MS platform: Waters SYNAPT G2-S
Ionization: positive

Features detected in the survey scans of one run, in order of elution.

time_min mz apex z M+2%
7.44 230.244 4.8e2 - -
7.47 124.086 6.2e2 - -
7.47 170.127 4.8e2 - -
7.47 123.090 4.4e2 - -
7.48 150.101 8.6e2 - -
7.48 112.086 7.6e2 - -
7.48 109.075 7.4e2 - -
7.48 177.111 7.1e2 - -
7.48 168.111 6.3e2 - -
7.48 138.101 6.2e2 - -
7.48 169.095 5.1e2 - -
7.48 516.539 5.0e2 - -
7.48 154.096 4.5e2 - -
7.49 196.142 4.8e2 - -
7.49 114.101 4.6e2 - -
7.49 182.127 4.4e2 - -
7.49 835.233 6.8e2 - -
7.49 483.249 4.5e2 - -
7.50 686.191 8.7e2 - -
7.50 152.116 7.5e2 - -
7.50 137.106 7.3e2 - -
7.50 195.119 7.2e2 - -
7.50 908.234 5.3e2 - -
7.50 151.096 5.1e2 - -
7.50 153.112 8.6e2 - -
7.50 179.127 5.8e2 - -
7.50 258.274 5.6e2 - -
7.50 466.225 4.3e2 - -
7.51 980.253 7.4e2 - -
7.51 761.201 6.4e2 1 -
7.51 752.219 6.0e2 - -
7.52 1054.281 7.0e2 - -
7.52 1057.277 5.4e2 - -
7.52 271.197 4.8e2 - -
7.55 835.223 6.0e2 - -
7.57 191.127 4.4e2 - -
7.57 981.249 4.5e2 - -
7.57 610.171 5.1e2 - -
7.58 164.126 7.6e2 - -
7.58 432.175 4.4e2 - -
7.59 909.233 4.5e2 - -
7.61 214.253 4.4e2 - -
7.63 907.260 6.5e2 - -
7.63 983.257 5.8e2 1 -
7.63 762.206 4.5e2 - -
7.64 395.188 6.4e2 - -
7.66 982.269 7.2e2 - -
7.67 980.252 5.0e2 - -
7.67 1055.290 4.7e2 - -
7.67 910.240 4.7e2 - -
7.67 908.231 4.9e2 - -
7.70 109.075 8.4e2 - -
7.70 152.116 7.9e2 - -
7.70 138.101 6.7e2 - -
7.70 139.121 6.7e2 - -
7.70 137.106 6.5e2 - -
7.70 182.127 6.5e2 - -
7.70 154.096 5.3e2 - -
7.70 183.110 5.2e2 - -
7.70 550.624 4.7e2 - -
7.72 286.306 4.3e2 - -
7.74 214.250 6.7e2 - -
7.74 268.298 5.7e2 - -
7.75 351.150 4.4e2 - -
7.76 324.141 5.3e2 - -
7.76 258.277 6.2e2 - -
7.76 374.336 4.6e2 - -
7.77 685.194 7.5e2 - -
7.77 152.068 4.4e2 - -
7.77 285.329 4.4e2 - -
7.78 761.207 6.1e2 - -
7.79 1054.273 6.3e2 - -
7.79 183.191 5.6e2 - -
7.80 417.162 5.5e2 - -
7.81 346.127 6.7e2 - -
7.82 833.237 8.1e2 - -
7.83 302.101 9.1e2 - -
7.83 1056.296 5.3e2 - -
7.83 112.894 4.5e2 - -
7.83 1057.278 5.3e2 - -
7.84 352.211 5.4e2 - -
7.84 391.147 4.4e2 - -
7.84 1055.272 5.0e2 - -
7.84 1129.307 4.3e2 - -
7.84 446.131 4.4e2 - -
7.85 375.093 6.3e2 - -
7.86 346.129 6.2e2 - -
7.86 1054.291 5.8e2 - -
7.86 1128.301 4.5e2 - -
7.86 280.093 6.3e2 - -
7.86 258.276 5.4e2 - -
7.86 285.332 5.0e2 - -
7.88 140.000 8.1e2 - -
7.89 324.145 8.8e2 - -
7.89 432.170 6.1e2 - -
7.89 981.251 6.3e2 - -
7.90 685.194 7.4e2 - -
7.90 835.220 5.2e2 - -
7.90 466.225 5.1e2 - -
7.90 532.235 4.4e2 - -
7.90 180.100 4.8e2 - -
7.93 362.360 6.3e2 - -
7.93 125.106 4.5e2 - -
7.93 137.106 4.4e2 - -
7.94 139.121 5.6e2 - -
7.94 109.074 5.1e2 - -
7.94 984.263 4.4e2 - -
7.95 324.151 5.3e2 - -
7.95 152.069 5.0e2 - -
7.96 415.148 7.9e2 - -
7.96 906.262 6.4e2 - -
7.98 983.266 6.9e2 - -
7.99 1056.268 4.4e2 - -
8.01 135.043 5.3e2 - -
8.01 272.091 5.0e2 - -
8.01 414.164 7.4e2 - -
8.01 391.148 5.1e2 - -
8.01 483.250 4.6e2 - -
8.01 1054.296 5.4e2 - -
8.02 432.175 6.1e2 - -
8.02 361.137 4.5e2 - -
8.02 302.104 8.9e2 - -
8.02 417.164 6.5e2 - -
8.02 487.506 4.6e2 - -
8.03 386.119 4.7e2 - -
8.03 186.057 7.6e2 - -
8.03 430.153 4.6e2 - -
8.03 761.207 6.3e2 - -
8.06 195.120 7.1e2 - -
8.07 751.232 5.0e2 - -
8.07 118.085 4.5e2 - -
8.07 124.023 4.9e2 - -
8.08 151.096 4.4e2 - -
8.09 324.144 7.6e2 - -
8.09 268.296 5.1e2 - -
8.09 1129.300 5.0e2 1 -
8.09 373.137 8.5e2 - -
8.09 324.142 6.1e2 - -
8.09 909.244 7.0e2 - -
8.09 280.114 5.3e2 - -
8.10 256.961 5.2e2 - -
8.10 338.157 6.1e2 - -
8.11 466.226 5.5e2 - -
8.12 280.092 5.4e2 - -
8.14 982.268 7.1e2 - -
8.14 115.956 4.6e2 - -
8.17 153.112 9.1e2 - -
8.17 139.121 6.9e2 - -
8.17 112.085 6.1e2 - -
8.17 981.276 5.4e2 - -
8.17 136.085 5.3e2 - -
8.17 168.111 5.0e2 - -
8.17 197.127 5.0e2 - -
8.17 179.127 4.5e2 - -
8.17 138.101 4.4e2 - -
8.20 761.203 6.0e2 - -
8.20 170.975 4.5e2 - -
8.20 198.970 5.8e2 - -
8.22 751.232 5.0e2 - -
8.23 180.997 5.4e2 - -
8.23 139.049 8.2e2 - -
8.23 159.045 6.2e2 - -
8.23 432.173 5.5e2 - -
8.23 395.183 5.2e2 - -
8.23 275.092 5.1e2 - -
8.23 984.259 4.4e2 - -
8.24 233.952 4.8e2 - -
8.25 319.128 7.3e2 - -
8.25 1130.296 6.0e2 - -
8.25 365.100 5.2e2 - -
8.26 272.093 6.2e2 - -
8.26 152.105 5.5e2 - -
8.26 252.120 4.5e2 - -
8.26 1055.282 8.8e2 - -
8.26 710.195 5.9e2 - -
8.26 409.177 5.6e2 - -
8.27 532.237 6.1e2 - -
8.27 304.081 5.6e2 - -
8.27 303.104 4.6e2 - -
8.28 835.230 8.4e2 - -
8.28 351.153 6.8e2 - -
8.28 435.171 7.9e2 - -
8.28 686.185 6.1e2 - -
8.28 225.120 4.9e2 - -
8.28 338.138 4.7e2 - -
8.28 532.235 6.2e2 - -
8.28 762.206 5.5e2 - -
8.28 128.069 4.6e2 - -
8.28 456.235 4.6e2 - -
8.28 261.075 4.3e2 - -
8.30 510.250 4.8e2 - -
8.30 246.074 4.5e2 - -
8.30 324.154 4.4e2 - -
8.30 319.127 8.4e2 - -
8.30 983.262 7.8e2 - -
8.30 320.111 7.1e2 - -
8.30 156.960 5.5e2 - -
8.30 493.227 4.9e2 - -
8.30 440.197 4.3e2 - -
8.31 364.138 6.3e2 - -
8.31 1042.342 6.0e2 - -
8.31 379.131 5.7e2 - -
8.31 685.202 5.0e2 - -
8.31 303.086 4.8e2 - -
8.31 183.191 4.7e2 - -
8.31 236.090 5.2e2 - -
8.31 836.226 4.7e2 - -
8.32 1054.279 7.2e2 - -
8.32 450.164 7.0e2 - -
8.32 910.248 4.5e2 - -
8.33 402.094 6.0e2 - -
8.33 278.101 4.7e2 - -
8.33 329.100 6.5e2 - -
8.33 435.169 6.3e2 - -
8.33 400.137 5.5e2 - -
8.33 275.090 5.4e2 - -
8.34 355.237 7.5e2 - -
8.34 180.102 5.2e2 - -
8.34 336.223 4.5e2 - -
8.35 295.124 5.5e2 - -
8.35 365.098 5.2e2 - -
8.36 432.169 5.6e2 - -
8.37 330.094 5.0e2 - -
8.38 360.123 7.0e2 - -
8.38 473.126 6.4e2 - -
8.38 528.258 4.5e2 - -
8.41 363.157 9.0e2 - -
8.41 686.192 6.5e2 - -
8.41 1039.825 6.0e2 - -
8.41 444.172 5.4e2 - -
8.44 530.654 6.6e2 - -
8.44 565.232 6.4e2 - -
8.44 762.206 5.2e2 - -
8.44 166.084 5.0e2 - -
8.44 163.040 4.9e2 - -
8.44 412.213 4.7e2 - -
8.45 663.276 7.7e2 - -
8.45 1080.288 6.8e2 - -
8.45 661.383 6.7e2 - -
8.45 564.264 6.3e2 - -
8.45 674.300 5.8e2 - -
8.45 480.212 5.3e2 - -
8.45 734.311 4.8e2 - -
8.45 440.213 4.5e2 - -
8.45 329.098 4.4e2 - -
8.46 493.223 9.1e2 - -
8.46 625.315 8.4e2 - -
8.46 599.227 7.6e2 - -
8.46 1059.307 7.3e2 - -
8.46 136.060 5.9e2 - -
8.46 279.131 5.5e2 - -
8.46 761.315 5.2e2 - -
8.46 396.193 5.0e2 - -
8.46 169.131 4.9e2 - -
8.46 643.268 4.9e2 - -
8.46 1064.296 4.9e2 - -
8.47 617.041 6.4e2 - -
8.47 455.137 5.5e2 - -
8.47 630.269 4.8e2 - -
8.47 984.256 4.4e2 - -
8.47 351.151 9.0e2 - -
8.47 386.119 8.8e2 - -
8.47 454.154 7.9e2 - -
8.47 470.129 7.7e2 - -
8.47 816.374 6.1e2 - -
8.47 292.124 5.6e2 - -
8.47 329.110 4.8e2 - -
8.47 1031.343 4.6e2 1 -
8.47 517.164 9.0e2 - -
8.47 549.256 7.8e2 - -
8.47 615.200 7.2e2 1 -
8.47 537.260 6.8e2 - -
8.47 450.169 6.2e2 - -
8.47 635.298 5.6e2 - -
8.47 1108.278 5.5e2 - -
8.47 691.329 4.5e2 - -
8.48 564.260 8.3e2 - -
8.48 514.367 8.2e2 - -
8.48 588.200 7.2e2 - -
8.48 507.996 6.9e2 - -
8.48 544.168 6.4e2 - -
8.48 1056.293 6.0e2 - -
8.48 643.261 6.0e2 - -
8.48 1040.326 5.5e2 - -
8.48 471.115 5.0e2 - -
8.48 424.142 4.9e2 - -
8.48 746.338 4.7e2 - -
8.49 1086.297 7.7e2 1 -
8.49 588.205 5.5e2 - -
8.49 718.334 5.4e2 - -
8.49 512.184 4.6e2 - -
8.50 620.291 8.9e2 - -
8.50 550.241 8.8e2 - -
8.50 1065.313 8.2e2 - -
8.50 615.310 7.9e2 - -
8.50 522.668 7.1e2 - -
8.50 1057.281 6.6e2 1 -
8.50 718.341 6.4e2 - -
8.50 495.179 5.8e2 - -
8.50 489.202 5.3e2 - -
8.50 707.301 5.3e2 - -
8.50 332.112 4.5e2 - -
8.50 474.179 4.3e2 - -
8.50 577.269 8.2e2 - -
8.50 578.275 5.7e2 - -
8.50 621.280 5.2e2 - -
8.50 285.331 5.2e2 - -
8.50 636.268 5.0e2 - -
8.50 741.296 4.8e2 - -
8.50 984.266 4.7e2 - -
8.50 545.219 4.6e2 - -
8.50 761.306 4.4e2 - -
8.52 550.248 7.0e2 - -
8.52 1044.346 6.0e2 - -
8.52 324.153 5.8e2 - -
8.52 378.161 5.2e2 - -
8.52 506.230 4.6e2 - -
8.53 270.141 6.4e2 - -
8.54 423.192 4.4e2 - -
8.56 275.090 4.6e2 - -
8.56 910.246 5.8e2 - -
8.57 391.144 4.6e2 - -
8.57 630.277 4.5e2 - -
8.57 686.193 8.9e2 - -
8.57 483.251 8.2e2 - -
8.57 522.164 6.4e2 - -
8.57 1130.303 6.3e2 1 -
8.57 242.281 6.1e2 - -
8.57 280.091 6.0e2 - -
8.57 319.131 5.3e2 - -
8.57 1128.304 4.8e2 - -
8.58 513.368 8.2e2 - -
8.58 983.263 8.0e2 - -
8.58 493.225 5.7e2 - -
8.58 437.198 5.3e2 - -
8.58 527.271 5.2e2 - -
8.58 648.307 4.3e2 - -
8.60 276.087 4.4e2 - -
8.64 170.127 5.3e2 - -
8.64 155.088 5.2e2 - -
8.64 230.245 4.8e2 - -
8.65 982.276 6.1e2 - -
8.65 286.306 4.3e2 - -
8.67 983.269 4.8e2 - -
8.69 501.196 7.5e2 - -
8.69 405.161 5.3e2 - -
8.69 270.141 6.1e2 - -
8.69 183.192 4.7e2 - -
8.69 1023.345 7.9e2 - -
8.69 723.359 4.5e2 - -
8.70 214.250 8.5e2 - -
8.70 135.043 6.5e2 - -
8.70 444.173 6.3e2 - -
8.71 351.154 5.5e2 - -
8.71 483.247 5.4e2 - -
8.71 554.280 7.8e2 - -
8.71 610.175 7.6e2 - -
8.71 400.134 6.1e2 - -
8.71 1064.326 5.3e2 - -
8.71 674.310 4.5e2 - -
8.71 444.174 4.4e2 - -
8.72 768.120 7.2e2 - -
8.72 240.229 7.1e2 - -
8.72 275.090 5.4e2 - -
8.72 162.110 5.1e2 - -
8.72 1129.298 5.1e2 1 -
8.72 687.191 4.8e2 - -
8.73 550.243 7.4e2 - -
8.73 549.254 4.4e2 - -
8.74 428.031 9.1e2 - -
8.74 194.100 5.7e2 - -
8.74 1056.291 5.6e2 - -
8.74 446.129 8.2e2 - -
8.74 329.103 8.1e2 - -
8.74 457.223 7.8e2 - -
8.74 461.195 7.7e2 - -
8.74 395.184 7.2e2 1 -
8.74 549.261 6.4e2 - -
8.74 292.122 5.1e2 - -
8.75 983.264 8.2e2 - -
8.75 982.277 7.1e2 - -
8.77 493.222 7.9e2 - -
8.77 241.269 7.0e2 - -
8.77 422.193 5.8e2 - -
8.77 268.259 4.9e2 - -
8.77 1128.299 4.8e2 - -
8.78 329.099 4.9e2 - -
8.79 390.162 6.5e2 - -
8.79 280.093 5.7e2 - -
8.79 368.177 5.4e2 1 -
8.79 386.120 5.1e2 - -
8.79 577.260 4.7e2 - -
8.79 462.203 4.7e2 - -
8.79 361.139 4.6e2 - -
8.79 1058.278 4.5e2 - -
8.79 909.244 7.7e2 - -
8.79 242.281 7.3e2 - -
8.79 258.276 7.2e2 - -
8.79 213.095 5.0e2 - -
8.79 522.168 4.9e2 - -
